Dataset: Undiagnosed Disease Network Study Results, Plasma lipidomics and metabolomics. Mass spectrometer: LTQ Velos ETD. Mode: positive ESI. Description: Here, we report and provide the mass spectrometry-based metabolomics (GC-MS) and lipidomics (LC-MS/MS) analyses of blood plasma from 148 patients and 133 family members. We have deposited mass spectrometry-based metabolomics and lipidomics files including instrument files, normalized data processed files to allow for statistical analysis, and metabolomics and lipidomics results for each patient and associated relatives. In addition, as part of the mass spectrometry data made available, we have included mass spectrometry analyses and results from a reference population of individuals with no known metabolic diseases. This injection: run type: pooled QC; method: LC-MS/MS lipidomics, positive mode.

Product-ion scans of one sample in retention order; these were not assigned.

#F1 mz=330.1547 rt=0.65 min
72.9327,21
123.8972,19
145.0918,36
152.0156,25
164.1347,20
165.0771,36
186.0430,454
187.1176,84
195.1021,42
206.1649,59
207.0265,1000
213.2240,27
244.9359,69
253.1181,79
253.9860,23
257.1680,52
258.1531,21
267.1536,35
268.1120,35
270.0937,61
272.0566,68
273.0947,40
284.1377,48
294.0740,26
295.1977,28
302.2276,32
312.1300,159
313.0779,192

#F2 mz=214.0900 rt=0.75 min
88.0825,195
89.1055,76
95.1188,62
101.1099,26
112.1268,90
114.0118,81
115.1261,30
123.0142,97
137.1091,50
146.1788,62
157.0843,70
158.1091,60
168.2182,60
172.1550,337
179.0139,64
186.1021,80
196.0907,1000
197.1920,830

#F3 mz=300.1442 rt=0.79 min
97.0563,103
100.0853,72
106.1115,30
119.0462,39
156.1149,37
166.1864,86
167.8595,136
173.0919,45
180.1140,42
184.0321,79
193.1650,32
198.8989,104
202.1420,92
211.1788,48
237.0558,43
239.1652,159
244.3072,112
252.8003,33
254.2828,76
255.9455,173
259.0931,32
264.2725,151
266.2485,40
267.2481,137
268.1836,112
270.1588,77
282.2872,871
283.1797,1000

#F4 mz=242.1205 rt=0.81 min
58.9590,34
81.0208,67
88.0727,48
122.0962,50
123.0215,27
128.9253,109
133.0906,35
137.1440,23
140.0989,38
141.0575,38
154.1066,20
157.1486,265
164.1457,149
165.1100,114
170.9700,37
179.0052,32
182.0669,915
193.9788,29
196.0315,91
197.0880,35
198.9523,58
200.0524,55
200.9218,119
206.0680,77
207.1607,128
211.0270,56
224.1649,1000
225.0384,605

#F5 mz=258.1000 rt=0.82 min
96.0023,41
97.9616,14
98.9951,347
104.0518,11
129.0949,19
141.8513,33
147.1300,15
158.0065,32
166.1466,11
167.9424,69
171.1909,19
179.8294,106
183.1546,96
184.1054,40
185.0736,23
186.1447,62
201.1902,17
214.1423,38
216.9667,148
222.1235,33
222.9966,85
234.8259,67
240.2592,312
241.2274,1000

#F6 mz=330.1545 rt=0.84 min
108.9610,31
118.0901,37
139.8274,31
145.1314,32
165.0722,50
168.1195,22
184.9019,22
185.9718,242
188.1700,32
200.1006,25
207.1794,1000
211.0880,20
217.1447,24
248.1300,27
252.1674,30
255.2566,21
258.1642,104
269.3199,24
270.1560,32
275.2729,19
284.7107,28
286.1725,17
288.8158,51
295.2355,63
306.9265,28
310.2737,20
312.2679,172
313.3109,286

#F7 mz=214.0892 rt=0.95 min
99.1160,118
109.1181,101
113.9842,126
141.1277,83
142.0750,146
155.1589,292
156.1107,67
157.1162,702
157.9552,385
161.1628,28
172.1322,172
182.1010,168
185.1792,63
186.2005,133
196.0744,395
197.1071,1000
198.1401,66

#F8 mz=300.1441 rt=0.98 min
100.0410,55
107.0779,39
114.0788,25
129.0870,36
140.1375,42
164.9977,125
168.0669,295
169.0305,39
170.0694,36
171.9217,57
175.0871,40
177.1711,30
192.1543,88
195.1949,68
202.1152,70
219.1858,119
232.8771,50
240.0260,241
241.0060,82
242.1727,65
243.3015,136
249.0063,79
252.7495,49
264.1115,129
270.9126,29
273.0088,148
282.1591,878
283.1913,1000

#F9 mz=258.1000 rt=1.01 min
96.1278,27
99.0355,439
120.9269,37
123.0391,31
140.0991,25
141.0547,79
146.1711,77
158.1197,47
160.7973,101
162.8930,58
168.1064,31
179.1848,81
183.2199,201
184.0522,66
185.1173,44
207.2386,32
212.0656,68
214.2369,82
216.1607,162
216.9594,53
222.0171,186
222.9246,132
226.1330,90
235.1060,25
235.8407,89
240.1434,593
241.1217,1000
242.0727,62

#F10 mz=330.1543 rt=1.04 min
88.0587,46
124.0021,29
144.9874,102
165.0953,40
184.1740,36
185.9395,290
187.0132,24
207.0160,1000
214.0432,23
245.0970,28
246.1132,29
253.0502,24
254.1215,23
256.0543,60
258.0891,61
264.1988,38
267.1039,89
268.2919,24
271.0318,42
272.1587,129
285.1681,30
286.0588,36
288.3218,39
293.9934,86
296.0906,39
311.2029,44
312.1742,233
313.1673,211

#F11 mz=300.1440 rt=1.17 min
73.0830,26
82.9271,24
136.9121,37
144.8215,21
164.0055,34
176.1720,56
183.1217,31
195.1048,14
200.0684,17
201.9186,28
206.8247,40
210.1884,51
212.2368,51
240.2092,128
240.9203,38
243.0893,27
254.1734,41
255.0086,28
256.7591,16
264.0262,39
265.0341,75
268.2524,62
282.1639,334
283.0962,1000

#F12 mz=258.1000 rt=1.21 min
95.0224,53
98.9643,587
106.0985,79
110.1043,83
111.1140,21
113.0259,21
117.1206,84
123.0798,69
136.0821,98
150.9994,59
158.9584,26
164.0427,18
172.0471,17
182.0131,44
184.0590,27
186.0370,59
189.1204,20
196.1893,38
199.1274,84
200.1918,87
212.1897,19
212.9143,33
215.0675,76
216.8530,173
220.2707,70
223.2093,242
240.1678,564
241.1269,1000

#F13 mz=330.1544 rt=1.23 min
124.1129,33
137.1635,37
145.0586,96
165.2010,59
168.8221,34
185.9785,260
206.2450,47
207.1284,1000
227.9045,21
241.2797,23
242.2835,20
245.0338,105
252.9409,62
258.1887,98
267.0756,87
269.3302,46
270.1445,30
271.3116,90
272.2202,33
282.2836,25
285.1830,73
288.2303,25
289.2712,32
291.1697,31
298.8896,38
302.2344,79
312.1718,255
313.2800,269

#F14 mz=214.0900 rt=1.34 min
88.9136,37
96.1008,219
98.0701,26
106.0809,44
108.0519,490
112.1146,45
114.0787,46
137.1246,72
142.1415,38
143.8434,194
154.2006,806
155.0141,362
155.8310,149
156.9954,157
161.1743,30
170.1736,74
171.1963,111
172.2008,183
172.8509,130
179.1461,143
186.1107,437
197.1801,1000
205.8907,71

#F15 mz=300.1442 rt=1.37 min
106.0468,105
111.0504,52
115.1055,71
148.9610,48
161.1022,49
163.9644,46
167.9515,160
182.0294,43
194.0092,53
196.0796,50
200.9541,82
202.0287,103
206.9033,56
210.0432,115
212.1826,92
218.0641,67
229.2587,39
236.1208,48
240.0765,284
241.0529,125
254.2254,48
255.3071,74
258.7627,44
265.2902,250
268.2063,87
272.1266,43
282.1242,548
283.0767,1000

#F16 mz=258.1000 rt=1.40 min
83.0528,38
86.1143,89
99.0317,580
104.0247,143
108.1173,53
109.0842,141
113.1265,87
123.0679,72
142.1764,25
151.1574,25
153.1834,45
160.1007,48
168.1083,26
180.1133,43
184.1796,30
197.1515,27
198.0284,131
199.0960,125
201.0880,124
213.1319,83
214.8554,47
216.0874,186
217.0568,543
223.1785,23
229.1720,24
239.1223,79
240.2321,1000
242.0923,92

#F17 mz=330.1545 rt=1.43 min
123.0183,23
124.0490,44
145.0546,89
165.0358,39
168.9547,44
186.0485,265
186.9859,44
207.1342,1000
213.1731,30
237.1964,35
244.0351,24
244.9400,58
245.9306,27
252.9518,35
258.0463,33
266.8993,32
269.2643,46
270.2278,58
271.1465,59
272.2104,92
284.1419,41
285.3115,25
294.1516,30
295.1818,34
303.2924,47
311.2115,48
312.2954,144
313.1532,194

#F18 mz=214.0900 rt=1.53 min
99.1214,152
109.0059,77
131.0750,62
153.0223,98
154.0334,290
156.9795,63
158.0041,213
172.0576,192
179.1817,238
184.9521,242
186.0278,280
196.0273,1000
197.1289,950
198.8879,69

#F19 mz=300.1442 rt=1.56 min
128.9308,23
139.8798,64
143.1087,41
154.1703,30
164.9505,97
168.1508,19
168.8692,30
180.8907,43
194.1683,42
198.9080,23
224.1072,20
226.1549,37
229.1260,36
237.2067,28
237.8280,16
240.0617,186
242.0256,31
253.7349,43
257.1670,65
258.0341,45
265.1636,59
272.2185,47
282.1377,1000
283.1493,908

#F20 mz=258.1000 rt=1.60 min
95.0390,88
98.9753,336
106.9999,33
115.9110,31
134.9899,13
136.1330,58
140.9693,39
152.9906,17
159.9123,24
170.0957,20
182.0049,33
193.0948,28
195.0790,25
197.9625,129
203.1549,22
206.1666,40
216.1107,198
216.8890,170
223.0359,48
229.0001,80
239.0284,42
240.0186,742
241.0624,1000

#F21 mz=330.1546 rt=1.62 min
145.1659,81
152.0904,19
169.1192,32
186.0303,219
187.0072,41
189.2293,21
207.0107,1000
208.0529,25
211.2214,21
213.1669,33
222.0191,36
235.0315,20
253.1198,26
254.1982,62
258.1157,103
259.0820,23
267.0444,56
268.3314,32
270.1263,46
272.2291,118
284.2924,108
285.0231,61
295.1658,71
295.8984,31
301.1640,32
311.3536,23
312.1085,169
313.1173,238

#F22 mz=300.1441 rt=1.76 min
106.0536,109
114.0749,110
123.0619,69
124.1333,41
138.9332,35
168.0200,170
169.0544,68
170.2199,59
182.0199,56
184.8925,55
192.0864,60
194.0800,50
200.0576,45
202.1492,75
208.1067,69
212.1100,44
213.1353,52
225.1515,73
234.0184,68
237.0790,78
240.2641,77
241.0830,139
242.0834,83
251.1563,113
255.2261,148
271.9422,115
282.3136,850
283.1769,1000

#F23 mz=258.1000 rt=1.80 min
70.9881,68
99.0472,763
111.0818,84
113.9900,83
128.0234,86
131.1681,114
160.1921,129
167.0342,54
171.2197,52
174.1938,33
176.1942,54
179.0909,39
182.1242,30
186.0006,141
194.1870,192
198.0603,29
199.0082,195
199.8714,43
202.1311,209
212.1859,73
217.1974,225
222.1284,49
223.2221,277
226.2136,127
231.1385,53
234.9801,66
240.1371,732
241.2039,1000

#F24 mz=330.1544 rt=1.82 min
137.1394,21
142.9401,21
145.0613,80
146.0465,19
160.1889,21
165.1092,60
186.0252,273
187.1131,25
198.1470,38
207.1692,1000
208.0888,21
211.1998,29
213.2271,22
237.1949,21
256.2357,41
266.9767,42
269.3204,49
271.1720,23
272.2966,49
284.3118,38
285.2257,63
286.2556,28
295.0999,37
298.3719,25
301.0216,27
312.3027,124
313.1864,211
315.3527,23

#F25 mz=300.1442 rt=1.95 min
96.1187,57
114.1391,276
117.0172,35
126.0370,65
134.0065,43
147.9206,90
158.0148,72
163.0208,37
165.0352,47
168.0902,176
172.1490,46
173.1729,38
182.0915,44
183.1404,46
193.8204,41
199.1768,59
212.1553,95
213.1343,67
215.1962,48
223.0992,79
237.0184,30
240.1101,160
241.1421,140
253.2275,35
282.2054,683
283.1667,1000
284.0263,30
285.7874,47

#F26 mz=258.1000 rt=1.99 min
99.0293,486
108.9927,33
111.0215,74
113.1211,30
139.1107,66
159.1218,24
162.8295,32
168.1484,105
168.9583,44
170.9056,62
172.0158,133
173.0945,69
178.8999,133
182.0232,88
184.1012,74
188.0989,109
198.1482,138
209.9469,150
213.1296,60
214.1173,29
217.0067,341
222.0615,41
229.2460,62
231.0597,47
235.1848,24
239.1747,59
240.1640,540
241.1101,1000

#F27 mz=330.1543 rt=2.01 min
73.1066,30
112.0851,21
123.1149,16
145.0669,116
163.1411,13
165.1162,81
167.1844,24
181.0714,15
186.0301,210
193.1686,20
207.1261,1000
230.0566,13
245.1780,23
252.2363,44
254.1748,23
255.2246,35
258.2021,22
266.9352,25
269.3347,18
271.1876,27
272.2725,163
283.2480,13
284.3078,54
288.8780,21
295.2758,60
312.3515,86
313.2082,282
321.2603,30

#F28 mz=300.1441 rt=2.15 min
97.0491,55
99.0989,124
100.0996,48
113.0647,208
125.1252,49
137.0846,63
140.9680,26
153.1237,67
155.0907,49
165.1469,43
168.0107,32
170.0135,92
184.1020,137
209.1134,73
223.0892,59
225.0930,37
227.0810,26
228.2221,37
240.1496,115
241.1176,30
242.1095,26
256.2758,39
258.2088,225
264.1622,94
265.1640,34
272.0342,215
282.2093,1000
283.1623,866

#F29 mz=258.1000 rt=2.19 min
57.0671,122
98.9593,694
101.9513,407
113.9257,42
133.9194,28
141.0481,68
150.1184,205
152.1543,64
153.0383,52
160.0067,46
170.1640,56
170.8932,244
172.0342,106
176.1582,207
177.1766,57
186.1245,113
187.0588,36
198.0419,239
199.0971,24
213.2002,184
215.1071,31
216.1132,464
217.0712,668
228.1868,91
229.0996,183
240.1992,796
241.1095,1000

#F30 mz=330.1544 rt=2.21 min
123.0368,18
145.1077,35
150.0595,20
165.9196,19
168.9818,25
186.0849,206
192.1665,18
197.9565,18
207.0107,1000
249.2509,22
253.0070,26
253.9381,50
258.9339,18
265.1320,19
267.2797,21
268.3049,43
269.0607,54
271.2982,24
272.1354,89
272.9240,18
288.0752,25
294.2712,33
295.0815,69
302.2427,41
311.3033,26
312.2153,158
313.1469,234
315.1419,49

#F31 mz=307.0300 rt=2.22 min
98.9839,14
127.0154,493
151.0155,134
164.9207,23
165.0312,11
179.0469,19
181.0260,989
195.0416,60
209.0573,10
226.8858,19
307.0340,1000

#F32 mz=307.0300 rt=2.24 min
126.9595,262
150.9935,52
159.9616,11
174.0731,16
179.1260,14
180.9825,1000
195.0274,79
207.1585,19
209.1766,14
247.1508,15
248.1434,18
249.0842,17
261.1624,15
271.2912,14
277.0522,14
288.0673,12
289.1463,198
290.1343,32

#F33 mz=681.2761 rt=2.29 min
162.0548,124
187.0865,181
188.0703,226
188.0945,92
189.1021,86
205.0970,283
217.0968,86
229.0968,727
230.1047,168
231.0765,139
231.1129,78
232.0834,97
253.0973,79
259.1074,183
270.1136,164
271.1073,448
297.1226,97
298.1077,89
299.1025,377
299.1385,1000
300.1427,280
301.1199,107
315.1335,212
317.1123,139
341.1120,145
429.1646,112
649.2511,80
662.5023,100

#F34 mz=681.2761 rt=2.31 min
229.0648,324
230.0551,158
298.0635,58
299.1199,155
300.0688,46
312.0502,34
315.0726,160
317.0554,120
330.1118,30
347.0456,161
349.1213,56
359.1280,45
425.0939,40
427.1793,31
429.0976,79
443.0830,217
459.1088,33
527.1660,34
528.2375,95
529.1177,37
530.1544,40
545.1962,38
587.2049,56
645.2286,37
649.1791,1000
662.5177,84
663.2969,112
664.3203,34

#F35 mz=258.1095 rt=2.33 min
104.1068,1000
124.9998,52
184.0733,89
258.1120,665

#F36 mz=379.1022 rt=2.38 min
195.0014,771
195.0420,1000
280.2573,463
291.9713,417
321.0492,828
342.9903,529
360.1063,664

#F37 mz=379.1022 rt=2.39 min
88.0351,106
95.0530,21
123.0876,28
193.1665,23
194.9388,30
243.1232,34
250.2301,23
267.0905,26
290.9290,28
303.2143,41
307.1651,70
315.2277,30
316.1734,26
319.2261,59
320.3092,30
321.0822,1000
329.2326,127
333.2888,77
335.2852,26
337.2749,37
338.1852,24
343.2460,41
347.2600,113
350.2569,23
360.3218,43
361.2722,343
362.2216,89
370.7439,323

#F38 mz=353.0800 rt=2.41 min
101.0595,28
127.0154,679
179.0469,114
197.0573,203
227.0680,1000

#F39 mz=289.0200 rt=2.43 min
83.0087,970
127.0368,140
156.1052,54
159.0385,36
162.9701,43
165.1142,245
166.1043,338
168.1941,111
175.0045,46
176.9668,1000
177.9051,39
180.2204,38
189.0103,116
194.9818,118
206.9514,164
217.1559,69
219.2444,49
229.2612,253
242.0583,58
243.1064,40
245.2537,56
246.2471,33
247.0590,44
250.9766,41
257.1277,166
259.0543,149
269.9460,34
271.1967,283

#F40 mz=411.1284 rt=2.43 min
113.9197,53
117.8743,50
127.0154,252
184.0729,97
187.9951,47
196.0978,57
197.0570,145
212.2134,42
226.1063,94
227.0679,1000
297.8662,42
353.0769,171

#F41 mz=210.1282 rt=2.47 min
136.1060,12
137.1119,12
146.0191,12
148.1058,28
149.0789,49
150.0851,156
151.0914,83
163.1169,34
164.1230,39
191.0895,275
192.0957,1000
193.1019,503

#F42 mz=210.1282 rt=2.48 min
191.0278,280
192.0316,1000
193.0317,511

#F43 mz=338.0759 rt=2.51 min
103.9611,20
135.0024,21
163.1445,55
178.1496,43
194.8924,22
210.1774,18
212.1317,110
214.1502,33
223.0851,26
227.2403,72
235.1165,24
239.1968,16
250.2563,55
264.2722,30
278.9284,33
280.1530,624
282.2352,28
292.9850,24
296.2292,55
297.0647,26
302.1627,34
303.2976,146
306.2558,36
320.1559,210
321.1514,1000
323.2094,21
324.1679,17
329.2118,82

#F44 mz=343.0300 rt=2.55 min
122.9687,107
137.0170,95
151.0042,61
163.1949,45
167.1801,47
181.1783,160
187.0977,64
197.1956,45
203.1198,54
209.0885,53
210.2303,48
217.0657,49
223.0941,120
240.3024,82
243.2143,194
248.9297,227
255.2013,336
262.9451,297
268.7595,110
272.2585,56
273.3416,121
279.1611,56
282.3081,1000
283.2410,170
300.9250,525
311.2839,149
325.1143,682
326.3031,179

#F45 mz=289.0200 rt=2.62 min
85.0684,35
105.0561,19
112.9648,47
124.1097,28
124.9680,20
126.9900,27
128.9669,23
159.0264,75
162.8780,24
166.1073,121
168.0497,1000
177.0600,195
203.2064,23
207.1045,85
213.0681,30
225.0499,28
228.2630,23
229.0963,178
229.9912,63
232.8166,30
243.0253,24
247.2417,25
248.2627,26
257.2607,130
261.2104,69
271.2635,163
272.1757,57
274.8797,25

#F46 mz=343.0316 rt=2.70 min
99.0890,210
181.1216,451
184.1594,159
197.1518,180
203.0170,203
211.1780,667
212.1897,120
213.0406,259
221.0077,195
239.2773,134
240.2646,232
249.0346,135
254.9591,651
259.0105,351
260.9820,1000
274.8647,127
282.2016,190
283.0962,236
295.1806,145
299.1648,245
301.0227,274
311.1228,921
312.7338,139
314.8520,299
322.3540,170
324.3378,117
325.1868,733
326.0469,133

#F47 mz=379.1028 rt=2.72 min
159.0307,37
171.2124,28
191.1554,32
215.1317,37
229.1715,44
233.2362,50
263.1590,83
265.2003,49
269.2967,29
275.1181,33
280.8601,35
291.0763,130
297.0344,227
305.1854,40
311.2805,31
319.1165,128
321.0388,1000
321.7600,28
329.1410,34
333.3786,41
335.2012,36
336.1992,41
347.1826,149
348.9346,61
360.3000,57
361.2474,248
362.2903,89
370.9157,35

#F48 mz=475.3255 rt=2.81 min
197.1450,56
210.9717,63
254.1061,129
269.2534,118
295.2090,59
311.1889,99
313.1939,60
327.1960,86
339.0352,100
340.0395,84
343.2049,71
359.3533,61
387.2260,105
393.1497,1000
394.1626,88
399.0265,58
401.2514,255
415.0592,184
416.0417,72
417.0610,114
419.3670,74
431.0429,128
431.8894,63
443.2607,159
446.4182,57
457.2056,312
458.2162,150
459.2313,123

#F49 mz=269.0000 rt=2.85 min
104.9921,1000
128.9534,59
181.0826,14
186.9121,180
186.9952,277
199.1400,11
210.9312,13
221.1074,28
251.1987,13

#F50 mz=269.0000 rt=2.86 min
109.0347,17
122.9755,42
127.0446,25
128.8888,14
135.1366,22
137.0211,40
149.0321,13
169.0623,27
178.9710,24
181.0747,56
186.9448,1000
191.0786,16
205.2017,24
208.8551,67
210.9395,58
222.9745,36
227.0734,34
233.1516,49
237.2311,114
251.1649,286
252.1277,36

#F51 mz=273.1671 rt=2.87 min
86.0202,49
103.0458,33
104.9888,29
111.0336,28
125.0957,28
126.0898,25
128.0240,27
133.0783,94
141.0165,58
150.0657,53
151.0426,51
155.0265,33
183.0640,30
188.7747,77
198.0100,255
200.9461,81
204.9702,26
209.0475,26
213.0971,52
214.9958,48
217.1652,25
227.1272,222
231.1059,91
237.2016,29
241.0850,49
245.0883,68
255.1593,1000
256.1485,116
